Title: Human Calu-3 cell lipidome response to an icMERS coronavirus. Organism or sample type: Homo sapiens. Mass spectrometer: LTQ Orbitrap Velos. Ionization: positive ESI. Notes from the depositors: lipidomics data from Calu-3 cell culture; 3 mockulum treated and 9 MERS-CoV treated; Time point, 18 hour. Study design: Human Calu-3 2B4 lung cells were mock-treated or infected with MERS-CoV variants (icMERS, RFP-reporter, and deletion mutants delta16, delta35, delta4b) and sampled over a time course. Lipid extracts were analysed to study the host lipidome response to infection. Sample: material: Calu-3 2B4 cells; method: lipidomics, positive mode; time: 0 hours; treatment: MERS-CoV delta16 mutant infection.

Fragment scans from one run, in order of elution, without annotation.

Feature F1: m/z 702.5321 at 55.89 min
> 70 %: 364.3178,365.2941
30–70 %: 366.2828
10–30 %: 337.2843,338.2916,339.2845,561.5411,684.6050
≤ 10 %: 267.2161,362.3289,363.3075,391.3885,392.2805,683.5972

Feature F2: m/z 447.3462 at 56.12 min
> 70 %: 141.0667,289.1010
30–70 %: 307.1816
10–30 %: 85.0610,99.0420
≤ 10 %: 83.0524,139.9908,148.9603,166.9668,429.4116,430.2590,431.2352

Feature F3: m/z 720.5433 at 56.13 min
> 70 %: 184.0736
10–30 %: 185.0772,579.5264
≤ 10 %: 186.0780,577.5259,578.5222

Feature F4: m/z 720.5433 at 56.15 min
> 70 %: 579.5989
10–30 %: 577.6091,578.6888
≤ 10 %: 183.9981,185.0183

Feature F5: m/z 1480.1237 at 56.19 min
> 70 %: 719.6448,720.6534,762.5831
30–70 %: 718.6469,760.6252,761.6682
10–30 %: 693.6149,694.6991,732.7343,734.8070,748.7318,774.8095,787.6637,944.7708

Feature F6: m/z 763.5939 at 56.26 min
> 70 %: 184.0072
30–70 %: 184.9888
10–30 %: 185.9960,378.3062
≤ 10 %: 186.9906,379.3138,385.4398,386.3930,506.4346,745.6610

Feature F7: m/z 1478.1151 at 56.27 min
> 70 %: 718.6959
30–70 %: 760.5562,786.7226
10–30 %: 692.4805,774.7385
≤ 10 %: 732.6755,734.7240,744.6905,762.6990,827.6843,877.7736,943.6932,969.8453,1419.0565

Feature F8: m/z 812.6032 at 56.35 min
> 70 %: 184.0235
10–30 %: 184.9949,752.6259
≤ 10 %: 186.0194,208.0325,525.5323,527.4212,605.6434,627.6009,628.7041,714.6696,725.7266,751.6804,753.6509

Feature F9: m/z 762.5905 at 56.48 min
> 70 %: 184.0345
10–30 %: 185.0148,378.3228
≤ 10 %: 186.0106,385.3170,497.4256,505.2963,744.6227

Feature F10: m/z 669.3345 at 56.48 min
> 70 %: 295.2593,652.2391
30–70 %: 340.0401
10–30 %: 277.2568
≤ 10 %: 181.0898,650.5084

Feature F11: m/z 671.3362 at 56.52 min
> 70 %: 654.4004
30–70 %: 295.3107,297.3723
10–30 %: 296.3319,342.1355,653.7766
≤ 10 %: 153.1745,267.3054,340.0340,341.0594,523.0449,546.5706,651.9292,652.7413

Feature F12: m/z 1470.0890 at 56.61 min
> 70 %: 603.6149
30–70 %: 726.6205,744.5726
10–30 %: 363.3685,364.2693,585.4957,719.1041,725.3431,735.6422,743.5647
≤ 10 %: 734.8104,736.7058,966.1741,967.0193

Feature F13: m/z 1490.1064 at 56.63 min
> 70 %: 603.6401,604.6932,760.7724
30–70 %: 605.7501,704.7723,730.6342,744.7704,745.7233,758.6923
10–30 %: 718.7371,746.6393,774.7210,786.6920,970.8607

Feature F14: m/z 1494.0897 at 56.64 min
> 70 %: 734.7365,760.6421,761.6486
30–70 %: 735.6749
10–30 %: 732.7839,733.8842,748.8055,749.7159,762.6902,774.7684,775.7421
≤ 10 %: 943.9684,1435.3469,1436.1554

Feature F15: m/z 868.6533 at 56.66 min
> 70 %: 810.7264
30–70 %: 683.7064
10–30 %: 809.7057
≤ 10 %: 342.7525,585.6163,685.4444,686.3500,767.6865,770.7003,781.6468,808.7429,846.0274,850.2650,850.9029

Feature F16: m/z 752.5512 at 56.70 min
> 70 %: 393.3348,611.6000
30–70 %: 364.2976,365.2914,392.3502,394.3421,734.6252
10–30 %: 359.3095,360.3156,361.3046,366.2957,388.3270,389.3260,390.3144

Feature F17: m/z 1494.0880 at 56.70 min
> 70 %: 734.6670,760.6499
30–70 %: 732.6207,733.6965
10–30 %: 748.7162,761.7690,774.7699
≤ 10 %: 603.6621,627.6412,747.8789,762.6559,775.7789,943.7736,1435.2882

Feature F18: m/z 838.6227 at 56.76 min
> 70 %: 183.9577
10–30 %: 184.9649,653.6028
≤ 10 %: 185.9456,262.0360,779.5840

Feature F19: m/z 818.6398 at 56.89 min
> 70 %: 759.6160
30–70 %: 633.6606,677.6033
10–30 %: 184.0086,760.6506
≤ 10 %: 502.4364,552.5261,619.6644,635.6042,695.4817,720.6038,758.8437,775.6289,800.8140

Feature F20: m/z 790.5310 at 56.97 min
> 70 %: 605.6841,649.6543,747.6116
10–30 %: 184.0219
≤ 10 %: 185.0211,186.0561,506.4532,591.7476,627.7003,667.6371,731.6199

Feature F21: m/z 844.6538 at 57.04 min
> 70 %: 659.6690
30–70 %: 786.6736
10–30 %: 785.6782
≤ 10 %: 184.0322,552.5311,645.6230,657.7274,660.5624,661.5436,703.6608,746.6507,784.8409,801.7350,826.7178

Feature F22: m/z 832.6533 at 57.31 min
> 70 %: 184.0736
30–70 %: 649.5176
10–30 %: 146.9820
≤ 10 %: 104.1076,124.9998,185.0776,199.7912,341.3055,369.1577,396.1432,489.2392,627.5359,773.5095,798.2688

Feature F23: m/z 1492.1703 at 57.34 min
> 70 %: 718.6476,774.6370
10–30 %: 732.6437,788.6490
≤ 10 %: 744.6501,745.6909,746.6638,747.7772,748.6479,760.6548,859.7731,901.7074,957.7695,1433.1929

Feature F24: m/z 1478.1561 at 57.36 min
> 70 %: 718.6349,760.6666
10–30 %: 732.6688,774.6605
≤ 10 %: 719.6770,734.6544,744.6603,745.7759,758.6525,759.8376,842.7280,901.7318,943.7274,1419.1898

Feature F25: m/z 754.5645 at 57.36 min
> 70 %: 390.3091,391.3121
30–70 %: 389.3058
10–30 %: 363.2903,364.2906,365.2713,613.5627,695.5035
≤ 10 %: 146.9821,164.0084,184.0736,366.2675,571.4626,591.5353

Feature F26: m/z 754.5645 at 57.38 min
> 70 %: 364.3401,365.3238
30–70 %: 366.3323,390.3600,391.3693,613.6759,736.6627
10–30 %: 389.3488,392.3557,695.5734
≤ 10 %: 266.2790,416.4453,612.8732,711.5837

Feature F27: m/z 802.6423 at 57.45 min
> 70 %: 183.9754
10–30 %: 184.9810,603.5513
≤ 10 %: 186.0337,390.2623,413.3030,416.3311,442.3663,444.4177,617.5703,661.6517,743.5115,744.6594,784.7033

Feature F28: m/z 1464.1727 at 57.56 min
> 70 %: 720.6317,744.6321
10–30 %: 718.6256,719.6467,734.6273,745.6271,758.6411
≤ 10 %: 733.6802,746.6263,759.6356,902.7201,903.6674,927.6549,1405.0990

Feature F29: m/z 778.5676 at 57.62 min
> 70 %: 390.3331,392.3360,393.3378
30–70 %: 386.3333,394.3314,760.6612
10–30 %: 385.3309,387.3344,389.3768,759.6859
≤ 10 %: 184.0076,185.0060,295.3390,637.6376

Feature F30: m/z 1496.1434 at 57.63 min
> 70 %: 720.6884,721.6697
30–70 %: 722.7462,774.6641,775.6837,776.7382
10–30 %: 788.6948,789.7465
≤ 10 %: 734.7466,735.6852,958.8562,959.7782,1124.2660,1437.2181
